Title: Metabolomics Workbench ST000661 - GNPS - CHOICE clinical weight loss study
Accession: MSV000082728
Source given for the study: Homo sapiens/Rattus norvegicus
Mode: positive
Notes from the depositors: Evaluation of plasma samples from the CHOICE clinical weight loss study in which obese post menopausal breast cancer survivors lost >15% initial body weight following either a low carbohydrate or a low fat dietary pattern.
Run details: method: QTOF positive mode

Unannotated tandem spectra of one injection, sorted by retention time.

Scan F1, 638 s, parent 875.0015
549.492 7
575.500 97
576.508 4
577.514 98
601.517 100
603.529 13
857.768 11

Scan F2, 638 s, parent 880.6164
575.502 37
577.495 16
577.520 21
578.512 58
579.520 77
579.546 11
580.522 100
580.556 11
581.536 90
582.548 11
601.537 32
603.538 16
604.530 30
605.519 21
605.537 14
606.527 5
606.549 52
607.542 27
607.568 33

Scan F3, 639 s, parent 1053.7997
116.969 6
168.997 6
195.036 100
897.755 14
897.771 20
897.831 4
907.778 11
1002.816 5

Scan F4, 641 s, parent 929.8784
289.252 6
577.519 9
578.520 14
601.517 12
602.520 20
603.532 18
604.537 33
605.548 24
606.552 45
627.533 30
628.537 60
629.549 49
630.552 100
631.563 14
632.567 29
655.562 8
656.567 20
894.795 10
912.806 48
926.884 6

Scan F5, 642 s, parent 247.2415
55.058 11
79.055 8
81.073 5
95.087 14
107.089 9
109.099 12
123.115 9
127.957 34
133.107 7
135.115 31
149.129 19
163.145 15
169.965 84
186.990 18
187.976 4
247.241 100

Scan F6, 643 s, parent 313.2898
91.060 27
105.071 3
119.086 5
149.022 38
149.037 8
205.089 28
217.193 5
243.212 14
313.292 100

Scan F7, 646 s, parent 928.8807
203.179 6
269.226 7
287.237 11
289.253 6
341.305 15
601.518 11
603.532 4
605.548 63
607.564 100
627.532 77
629.548 29
631.564 10
655.559 6
911.803 25

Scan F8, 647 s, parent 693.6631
147.117 5
243.209 5
369.350 78
370.353 100

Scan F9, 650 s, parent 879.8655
577.516 51
578.521 90
579.531 47
580.536 95
605.548 44
606.551 100

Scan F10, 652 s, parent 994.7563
265.247 6
293.281 6
575.502 11
577.507 5
601.518 26
603.531 69
605.551 27
607.567 10
623.494 7
629.554 55
631.564 100
633.581 35
633.610 6
657.583 17
673.613 8
695.589 14
697.612 7
867.808 7
909.787 31
930.821 5
936.794 8
977.858 23

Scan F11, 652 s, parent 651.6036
81.072 4
109.104 2
121.099 1
135.117 2
175.148 2
177.168 2
243.210 5
247.242 1
287.275 3
349.311 4
363.324 26
369.350 36
375.332 8
389.341 4
443.398 2
649.531 3
651.603 100

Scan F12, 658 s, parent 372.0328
81.075 16
94.076 15
109.101 4
116.968 52
117.971 26
118.984 4
133.114 32
134.107 20
134.980 34
147.113 5
148.123 38
149.136 19
162.134 25
162.152 25
163.138 10
174.131 10
195.036 97
196.041 100
268.011 6
268.944 26
311.991 28
330.016 50

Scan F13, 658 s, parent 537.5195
57.036 2
537.523 100

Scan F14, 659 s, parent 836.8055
184.074 81
432.204 29
537.479 22
537.494 33
537.519 49
537.550 11
563.506 100
563.543 44
565.561 33
577.515 67
591.549 11
653.597 24
675.601 24

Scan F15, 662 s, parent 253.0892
59.065 36
116.969 68
195.036 100
253.091 6

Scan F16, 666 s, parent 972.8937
575.499 3
577.513 2
603.530 14
649.516 2
651.539 3
672.598 1
673.610 29
675.628 6
699.626 2
701.642 2
955.868 2
964.825 2
972.885 100

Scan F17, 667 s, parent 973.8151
575.502 1
576.506 1
578.515 1
590.524 1
602.520 1
603.533 4
604.535 6
650.509 1
672.599 1
673.611 4
674.610 10
675.617 1
676.634 2
691.559 1
699.627 1
700.634 1
970.744 1
970.817 1
973.814 100

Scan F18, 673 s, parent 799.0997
217.018 58
411.046 100
587.055 9
605.073 32
799.101 14

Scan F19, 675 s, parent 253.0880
59.065 42
116.969 87
134.979 9
195.035 100
253.089 10

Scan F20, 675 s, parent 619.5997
71.089 1
195.036 1
217.011 2
619.596 100

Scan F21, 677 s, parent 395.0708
98.941 5
140.987 19
201.044 100
219.057 10
232.979 12
378.052 6
395.074 70

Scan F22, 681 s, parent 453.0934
217.017 35
259.064 100
453.092 28

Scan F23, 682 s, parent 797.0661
427.009 12
603.030 100
797.057 59

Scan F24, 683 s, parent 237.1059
88.938 5
114.953 5
116.969 100
134.979 9
195.036 84

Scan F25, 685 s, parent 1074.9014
252.983 1
505.266 7
757.549 7
880.734 4
880.765 3
880.962 2
880.991 2
989.838 1
997.788 35
1027.833 32
1039.859 3
1039.897 3
1056.991 2
1057.878 6
1057.928 3
1074.913 100

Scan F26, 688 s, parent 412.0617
217.018 100
218.021 94

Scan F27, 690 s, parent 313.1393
91.056 83
105.029 7
149.023 100
205.089 24
269.034 20

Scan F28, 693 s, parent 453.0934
217.018 31
259.064 100
453.094 25

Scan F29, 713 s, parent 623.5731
163.151 1
189.162 1
195.037 2
201.162 3
215.173 1
257.231 1
367.335 5
429.264 1
473.434 1
545.278 4
623.575 100

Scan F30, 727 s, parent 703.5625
184.073 14
315.191 1
335.217 4
509.298 5
509.323 1
563.444 1
615.468 8
685.551 7
686.559 2
703.564 100

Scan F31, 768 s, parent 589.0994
201.044 43
395.073 100
589.103 10

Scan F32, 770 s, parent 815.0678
324.906 5
427.011 55
445.021 5
603.026 100
621.037 98
797.055 73
815.066 38

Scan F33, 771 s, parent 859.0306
448.996 17
665.004 100
859.028 46

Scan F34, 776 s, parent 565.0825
195.036 28
310.996 6
329.007 15
371.054 100
565.081 8

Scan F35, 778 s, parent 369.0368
116.968 5
193.021 36
195.034 23
326.999 20
369.040 100

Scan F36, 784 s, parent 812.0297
441.988 12
515.899 5
618.003 100
812.032 27

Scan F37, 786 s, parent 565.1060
195.036 28
310.996 5
329.007 14
371.053 100

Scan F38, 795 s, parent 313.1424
91.056 82
118.087 31
119.091 34
149.023 100
205.086 28
313.142 29

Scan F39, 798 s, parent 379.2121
71.088 6
116.968 5
149.022 100
154.930 7
195.035 43
214.954 52
257.002 10
258.951 22
318.978 8
318.996 11
